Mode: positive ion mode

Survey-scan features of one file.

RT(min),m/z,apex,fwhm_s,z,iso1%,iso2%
17.44,546.496,3.8e1,4,-,-,-
17.44,401.288,3.7e1,9,-,-,-
17.44,520.475,3.5e1,3,-,-,-
17.44,716.700,3.0e1,6,-,-,-
17.44,518.461,2.2e1,3,-,-,-
17.44,585.604,1.7e1,4,-,-,-
17.45,636.635,7.2e1,6,-,-,-
17.45,662.643,6.8e1,7,-,-,-
17.45,676.664,6.2e1,4,-,-,-
17.45,609.596,5.7e1,5,-,-,-
17.45,577.534,5.3e1,3,-,-,-
17.45,718.682,4.9e1,5,-,-,-
17.45,549.501,4.7e1,5,-,-,-
17.45,587.513,4.6e1,6,-,-,-
17.45,572.496,4.2e1,5,-,-,-
17.45,715.651,2.7e1,4,-,-,-
17.45,621.422,2.5e1,7,-,-,-
17.45,495.458,2.0e1,6,-,-,-
17.45,568.574,6.5e1,11,-,-,-
17.45,182.190,5.5e1,10,-,-,-
17.45,565.532,5.5e1,6,-,-,-
17.45,603.552,5.4e1,8,-,-,-
17.45,685.619,2.8e1,5,-,-,-
17.45,816.622,2.7e1,3,-,-,-
17.45,569.455,1.5e1,4,-,-,-
17.45,485.376,1.4e1,4,-,-,-
17.46,562.522,6.7e1,16,-,-,-
17.46,616.576,6.3e1,8,-,-,-
17.46,631.586,5.1e1,9,-,-,-
17.46,698.620,4.5e1,3,-,-,-
17.46,643.574,4.2e1,11,-,-,-
17.46,533.474,3.5e1,2,-,-,-
17.46,561.510,3.3e1,4,-,-,-
17.46,406.325,2.8e1,7,-,-,-
17.46,556.447,2.4e1,4,-,-,-
17.46,745.695,1.8e1,4,-,-,-
17.46,421.338,1.6e1,7,-,-,-
17.47,664.660,7.1e1,4,-,-,-
17.47,581.559,6.2e1,9,-,-,-
17.47,553.543,5.1e1,8,-,-,-
17.47,487.361,3.7e1,8,-,-,-
17.47,512.499,3.6e1,4,-,-,-
17.47,671.607,3.6e1,3,-,-,-
17.47,543.468,3.3e1,5,-,-,-
17.47,217.108,3.2e1,10,-,-,-
17.47,708.694,3.1e1,4,-,-,-
17.47,521.476,3.0e1,3,-,-,-
17.47,818.624,1.6e1,4,-,-,-
17.47,449.369,1.4e1,4,-,-,-
17.48,652.632,6.8e1,4,-,-,-
17.48,630.586,6.4e1,4,-,-,-
17.48,658.621,5.4e1,4,-,-,-
17.48,657.582,4.5e1,9,-,-,-
17.48,510.494,4.1e1,13,-,-,-
17.48,539.525,3.8e1,8,-,-,-
17.48,571.474,3.8e1,10,-,-,-
17.48,339.347,3.7e1,4,-,-,-
17.48,569.575,3.1e1,4,-,-,-
17.48,445.316,2.9e1,5,-,-,-
17.48,519.449,2.8e1,4,-,-,-
17.48,509.473,2.3e1,4,-,-,-
17.48,478.443,2.1e1,5,-,-,-
17.48,438.382,2.1e1,4,-,-,-
17.48,699.214,2.0e1,5,-,-,-
17.48,158.966,1.6e1,8,-,-,-
17.48,481.439,1.3e1,4,-,-,-
17.49,581.571,5.8e1,15,-,-,-
17.49,799.528,5.4e1,4,-,-,-
17.49,702.669,5.2e1,5,-,-,-
17.49,102.126,3.5e1,18,-,-,-
17.49,729.615,3.4e1,5,-,-,-
17.49,612.647,2.3e1,8,-,-,-
17.50,793.555,6.1e1,4,-,-,-
17.50,565.543,5.0e1,4,-,-,-
17.50,644.588,6.7e1,8,-,-,-
17.50,603.538,5.5e1,7,-,-,-
17.50,601.525,5.4e1,6,-,-,-
17.50,560.511,4.8e1,16,-,-,-
17.50,510.485,4.3e1,4,-,-,-
17.50,112.090,2.5e1,4,-,-,-
17.50,505.436,2.3e1,10,-,-,-
17.50,380.337,2.1e1,11,-,-,-
17.50,686.419,1.8e1,5,-,-,-
17.50,504.437,1.6e1,4,-,-,-
17.51,692.676,6.3e1,4,-,-,-
17.51,536.513,5.2e1,4,-,-,-
17.51,524.501,4.6e1,3,-,-,-
17.51,629.558,4.0e1,7,-,-,-
17.51,523.497,3.9e1,4,-,-,-
17.51,487.361,3.7e1,8,-,-,-
17.51,675.654,3.0e1,4,-,-,-
17.51,520.486,2.9e1,5,-,-,-
17.51,699.204,1.5e1,3,-,-,-
17.52,658.600,6.0e1,2,-,-,-
17.52,647.607,5.9e1,9,-,-,-
17.52,591.555,5.6e1,5,-,-,-
17.52,182.191,5.6e1,8,-,-,-
17.52,536.506,5.2e1,15,-,-,-
17.52,656.601,4.9e1,7,-,-,-
17.52,694.482,4.0e1,8,-,-,-
17.52,511.484,3.2e1,5,-,-,-
17.52,313.227,2.9e1,4,-,-,-
17.52,717.589,2.0e1,3,-,-,-
17.52,481.449,2.0e1,7,-,-,-
17.53,676.655,7.2e1,3,-,-,-
17.53,552.545,6.9e1,3,-,-,-
17.53,635.608,5.9e1,8,-,-,-
17.53,565.536,5.1e1,8,-,-,-
17.53,615.537,4.9e1,5,-,-,-
17.53,584.498,4.0e1,5,-,-,-
17.53,583.577,3.9e1,3,-,-,-
17.53,445.323,3.0e1,6,-,-,-
17.53,752.692,1.7e1,7,-,-,-
17.53,782.719,1.5e1,2,-,-,-
17.54,550.525,7.1e1,5,-,-,-
17.54,633.603,5.5e1,11,-,-,-
17.54,668.637,5.3e1,5,-,-,-
17.54,751.512,4.8e1,4,1,55,-
17.54,642.589,4.8e1,4,-,-,-
17.54,547.499,3.7e1,19,-,-,-
17.54,489.347,3.2e1,7,-,-,-
17.54,697.629,2.6e1,5,-,-,-
17.54,304.973,1.9e1,7,-,-,-
17.54,492.451,1.9e1,3,-,-,-
17.54,542.415,1.8e1,4,-,-,-
17.54,775.566,1.1e1,4,-,-,-
17.55,666.638,7.1e1,7,-,-,-
17.55,602.553,6.6e1,38,-,-,-
17.55,522.498,5.0e1,11,-,-,-
17.55,672.628,4.9e1,2,-,-,-
17.55,587.514,4.5e1,7,-,-,-
17.55,557.453,3.6e1,4,-,-,-
17.55,273.165,2.4e1,5,-,-,-
17.56,582.572,6.7e1,3,-,-,-
17.56,621.595,6.5e1,6,-,-,-
17.56,652.651,6.5e1,10,-,-,-
17.56,538.527,6.1e1,11,-,-,-
17.56,617.567,5.8e1,10,-,-,-
17.56,534.493,4.5e1,15,-,-,-
17.56,546.495,3.4e1,5,-,-,-
17.56,512.521,3.2e1,4,-,-,-
17.56,385.291,3.1e1,5,-,-,-
17.56,528.415,2.7e1,7,-,-,-
17.56,261.132,2.1e1,3,-,-,-
17.56,380.344,2.0e1,5,-,-,-
17.56,742.466,1.3e1,5,-,-,-
17.56,556.573,2.4e1,4,-,-,-
17.57,591.546,5.6e1,6,-,-,-
17.57,172.191,5.6e1,3,-,-,-
17.57,685.430,5.3e1,7,-,-,-
17.57,443.316,3.0e1,4,-,-,-
17.57,528.539,2.1e1,8,-,-,-
17.57,480.452,1.7e1,9,-,-,-
17.58,128.144,6.1e1,4,-,-,-
17.58,700.649,4.7e1,7,-,-,-
17.58,513.403,3.8e1,3,-,-,-
17.58,569.566,3.0e1,4,-,-,-
17.58,689.647,2.4e1,4,-,-,-
17.59,521.480,2.8e1,4,-,-,-
17.59,399.302,2.6e1,8,-,-,-
17.60,671.597,3.8e1,5,-,-,-
17.60,145.987,3.6e1,4,-,-,-
17.60,445.312,3.1e1,6,-,-,-
17.60,709.511,3.1e1,4,-,-,-
17.60,542.439,1.7e1,4,-,-,-
17.60,393.298,1.5e1,4,-,-,-
17.61,589.531,5.5e1,4,-,-,-
17.61,658.611,5.3e1,4,-,-,-
17.61,766.676,2.2e1,8,-,-,-
17.61,754.699,1.9e1,3,-,-,-
17.61,265.964,5.5e1,10,-,-,-
17.61,728.663,3.4e1,3,-,-,-
17.61,519.452,2.8e1,5,-,-,-
17.61,141.137,2.7e1,4,-,-,-
17.61,304.977,2.3e1,5,-,-,-
17.61,515.418,1.7e1,4,-,-,-
17.61,102.091,1.5e1,5,-,-,-
17.62,567.561,4.4e1,9,-,-,-
17.62,720.682,4.4e1,6,-,-,-
17.62,719.529,4.1e1,9,-,-,-
17.62,469.917,2.3e1,6,-,-,-
17.62,719.676,2.1e1,4,-,-,-
17.62,339.346,1.9e1,7,-,-,-
17.63,651.647,4.8e1,8,-,-,-
17.63,539.532,3.6e1,5,-,-,-
17.63,724.669,3.4e1,8,-,-,-
17.63,533.460,2.7e1,4,-,-,-
17.63,526.412,1.3e1,4,-,-,-
17.64,549.507,4.7e1,9,-,-,-
17.64,782.183,4.5e1,3,-,-,-
17.64,547.489,3.3e1,6,-,-,-
17.64,129.988,2.9e1,34,-,-,-
17.64,726.659,2.6e1,5,-,-,-
17.65,582.586,6.8e1,5,-,-,-
17.65,563.524,5.0e1,10,-,-,-
17.65,158.966,4.8e1,6,-,-,-
17.65,797.155,4.6e1,4,-,-,-
17.65,565.547,4.5e1,5,-,-,-
17.65,694.472,3.0e1,5,-,-,-
17.65,498.497,2.8e1,5,-,-,-
17.65,765.511,2.5e1,4,-,-,-
17.66,609.597,7.2e1,10,-,-,-
17.66,621.606,6.5e1,5,-,-,-
17.66,706.688,5.6e1,5,-,-,-
17.66,494.463,2.8e1,5,-,-,-
17.67,550.525,5.8e1,5,-,-,-
17.67,561.502,4.3e1,3,-,-,-
17.67,626.556,4.2e1,5,-,-,-
17.67,509.480,2.8e1,8,-,-,-
17.67,102.088,1.5e1,6,-,-,-
17.67,605.421,1.5e1,5,-,-,-
17.67,750.516,6.6e1,5,-,-,-
17.67,631.575,5.1e1,10,-,-,-
17.67,413.269,4.2e1,6,-,-,-
17.67,700.657,4.0e1,3,-,-,-
17.67,429.312,2.5e1,5,-,-,-
17.67,544.475,2.3e1,4,-,-,-
17.67,102.129,1.2e1,3,-,-,-
17.68,568.568,7.2e1,9,-,-,-
17.68,603.554,6.0e1,15,-,-,-
17.69,596.601,7.2e1,4,-,-,-
17.69,610.619,6.4e1,5,-,-,-
17.69,630.580,6.2e1,15,-,-,-
17.69,688.649,5.8e1,5,-,-,-
17.69,628.568,5.4e1,3,-,-,-
17.69,522.493,4.8e1,13,-,-,-
17.69,672.619,4.7e1,4,-,-,-
17.69,642.569,4.6e1,6,-,-,-
17.69,689.649,4.6e1,3,-,-,-
17.69,524.504,4.6e1,12,-,-,-
17.69,517.416,3.2e1,4,-,-,-
17.69,521.464,3.2e1,9,-,-,-
17.69,533.358,1.7e1,2,-,-,-
17.70,593.562,6.2e1,7,-,-,-
17.70,674.636,6.1e1,8,-,-,-
17.70,605.570,6.0e1,6,-,-,-
17.70,645.595,5.7e1,9,-,-,-
17.70,684.622,4.1e1,11,-,-,-
17.70,522.506,3.8e1,4,-,-,-
17.70,669.584,3.5e1,5,-,-,-
17.70,709.498,2.1e1,7,-,-,-
17.71,562.517,6.2e1,4,-,-,-
17.71,581.559,5.2e1,6,-,-,-
17.71,519.447,3.1e1,4,-,-,-
17.71,401.287,3.0e1,6,-,-,-
17.71,481.435,1.8e1,2,-,-,-
17.72,692.678,6.3e1,5,-,-,-
17.72,661.626,5.3e1,11,-,-,-
17.72,575.522,5.2e1,4,-,-,-
17.72,686.642,4.2e1,4,-,-,-
17.72,357.259,3.8e1,14,-,-,-
17.72,508.485,3.4e1,5,-,-,-
17.72,496.488,2.6e1,7,-,-,-
17.72,443.335,2.4e1,7,-,-,-
17.72,727.665,1.7e1,5,-,-,-
17.72,536.510,6.0e1,8,-,-,-
17.72,406.328,2.7e1,6,-,-,-
17.72,493.455,2.5e1,5,-,-,-
17.72,500.498,2.4e1,5,-,-,-
17.72,477.400,1.5e1,3,-,-,-
17.72,761.722,1.4e1,4,-,-,-
17.73,676.650,7.2e1,5,-,-,-
17.73,616.564,6.2e1,9,-,-,-
17.73,574.524,5.7e1,20,-,-,-
17.73,563.511,5.4e1,6,-,-,-
17.73,631.583,5.3e1,6,-,-,-
17.73,548.506,4.8e1,5,-,-,-
17.73,704.678,4.2e1,4,-,-,-
17.73,506.462,2.8e1,4,-,-,-
17.73,713.633,2.4e1,4,-,-,-
17.73,441.317,1.6e1,5,-,-,-
17.74,588.536,6.6e1,18,-,-,-
17.74,579.553,6.6e1,38,-,-,-
17.74,550.518,6.5e1,9,-,-,-
17.74,615.539,5.9e1,4,-,-,-
17.74,573.501,3.7e1,3,-,-,-
17.74,545.472,2.9e1,5,-,-,-
17.74,544.490,2.5e1,3,-,-,-
17.74,452.399,1.4e1,4,-,-,-
17.75,602.546,7.0e1,4,-,-,-
17.75,649.624,6.4e1,3,-,-,-
17.75,633.595,6.2e1,4,-,-,-
17.75,668.601,4.3e1,5,-,-,-
17.75,528.424,3.4e1,6,-,-,-
17.75,473.343,3.2e1,6,-,-,-
17.75,556.573,3.1e1,3,-,-,-
17.75,597.499,2.9e1,3,-,-,-
17.75,507.455,2.7e1,6,-,-,-
17.75,528.548,2.4e1,5,-,-,-
17.75,484.486,2.1e1,4,-,-,-
17.75,394.347,1.6e1,5,-,-,-
17.76,644.598,6.4e1,13,-,-,-
17.76,551.524,5.0e1,9,-,-,-
17.76,549.502,4.7e1,5,-,-,-
17.76,512.501,3.7e1,7,-,-,-
17.76,531.444,3.5e1,5,-,-,-
17.76,543.461,2.4e1,4,-,-,-
17.76,527.430,1.5e1,5,-,-,-
17.77,538.529,6.5e1,5,-,-,-
17.77,589.531,6.4e1,6,-,-,-
17.77,603.547,6.1e1,6,-,-,-
17.77,562.525,5.7e1,5,-,-,-
17.77,587.511,4.6e1,5,-,-,-
17.77,628.559,4.4e1,5,-,-,-
17.77,399.326,2.2e1,5,-,-,-
17.78,591.551,6.7e1,2,-,-,-
17.78,673.618,5.3e1,4,-,-,-
17.78,688.669,4.6e1,4,-,-,-
17.78,571.491,3.9e1,4,-,-,-
17.78,273.162,2.4e1,4,-,-,-
17.78,720.536,2.1e1,4,-,-,-
17.79,658.612,5.1e1,5,-,-,-
17.79,661.638,4.8e1,4,-,-,-
17.81,484.822,5.9e1,3,-,-,-
17.81,100.115,5.3e1,4,-,-,-
17.82,389.809,3.6e1,3,-,-,-
17.82,761.546,2.3e1,5,-,-,-
17.83,124.957,3.3e1,4,-,-,-
17.83,286.895,5.8e1,3,-,-,-
17.83,158.001,5.3e1,4,-,-,-
17.84,171.988,3.8e1,4,-,-,-
17.85,259.886,4.9e1,7,-,-,-
17.85,110.521,2.8e1,4,-,-,-
17.85,342.816,2.4e1,5,-,-,-
17.85,225.889,2.2e1,4,-,-,-
17.86,213.890,7.1e1,4,-,-,-
17.86,112.960,4.8e1,4,-,-,-
17.86,130.005,2.2e1,3,-,-,-
17.87,354.837,4.4e1,4,-,-,-
17.87,215.890,1.8e1,4,-,-,-
17.88,239.889,6.1e1,4,-,-,-
17.88,341.812,6.1e1,4,-,-,-
17.88,354.829,4.4e1,4,-,-,-
17.88,214.888,2.9e1,4,-,-,-
17.88,429.736,2.8e1,5,-,-,-
17.88,212.879,1.9e1,4,-,-,-
17.88,374.780,1.7e1,5,-,-,-
17.89,253.907,6.6e1,6,-,-,-
17.89,313.814,6.1e1,6,1,33,-
17.89,396.741,4.3e1,4,-,-,-
17.89,525.673,1.6e1,5,-,-,-
17.89,254.912,6.4e1,3,-,-,-
17.89,133.928,3.6e1,4,-,-,-
17.89,678.567,1.1e1,3,-,-,-
17.90,370.833,4.7e1,4,-,-,-
17.90,320.876,3.6e1,5,-,-,-
17.90,102.011,1.5e1,5,-,-,-
17.92,275.885,6.5e1,4,-,-,-
17.92,112.960,6.0e1,18,-,-,-
17.92,248.875,1.3e1,4,-,-,-
17.93,158.003,3.7e1,5,-,-,-
17.93,293.860,3.0e1,4,-,-,-
17.93,130.005,2.2e1,7,-,-,-
17.93,521.714,1.1e1,4,-,-,-
17.94,109.018,1.9e1,5,-,-,-
17.94,151.982,1.4e1,5,-,-,-
17.94,112.017,4.3e1,8,-,-,-
17.94,127.967,2.6e1,11,-,-,-
17.94,152.998,1.8e1,5,-,-,-
17.95,169.978,6.6e1,15,-,-,-
17.95,171.993,6.3e1,15,-,-,-
17.95,262.861,4.8e1,9,-,-,-
17.95,145.932,4.7e1,7,-,-,-
17.95,304.890,4.1e1,20,-,-,-
17.95,263.868,2.7e1,4,-,-,-
17.95,480.712,2.0e1,3,-,-,-
17.95,286.889,1.3e1,4,-,-,-
17.95,508.710,1.1e1,2,-,-,-
17.96,512.813,2.8e1,6,-,-,-
17.96,146.975,2.1e1,5,-,-,-
17.96,108.960,1.4e1,3,-,-,-
17.97,142.959,6.0e1,5,-,-,-
17.97,363.790,3.9e1,5,-,-,-
17.98,156.967,4.7e1,10,-,-,-
17.98,244.869,1.7e1,5,-,-,-
17.98,127.456,1.6e1,5,-,-,-
17.99,159.969,7.2e1,6,-,-,-
17.99,185.921,1.9e1,3,-,-,-
17.99,100.017,1.1e1,4,-,-,-
18.00,110.519,3.7e1,13,-,-,-
18.00,410.795,1.2e1,5,-,-,-
18.00,125.470,1.1e1,9,-,-,-
18.00,178.993,1.1e1,7,-,-,-
18.01,512.823,3.2e1,7,-,-,-
18.02,111.518,1.1e1,9,-,-,-
18.03,117.935,2.5e1,6,-,-,-
18.03,131.972,2.4e1,16,-,-,-
18.03,138.993,2.1e1,4,-,-,-
18.03,100.508,1.9e1,7,-,-,-
18.03,213.887,1.7e1,3,-,-,-
18.03,332.799,1.2e1,5,-,-,-
18.04,199.989,1.7e1,4,-,-,-
18.04,409.782,1.2e1,3,-,-,-
18.05,453.786,5.0e1,5,-,-,-
18.05,136.460,1.3e1,9,-,-,-
18.06,275.893,4.8e1,6,-,-,-
18.07,270.887,2.3e1,4,-,-,-
18.07,183.991,1.8e1,2,-,-,-
18.07,597.636,1.7e1,3,1,47,-
18.07,291.870,1.3e1,5,-,-,-
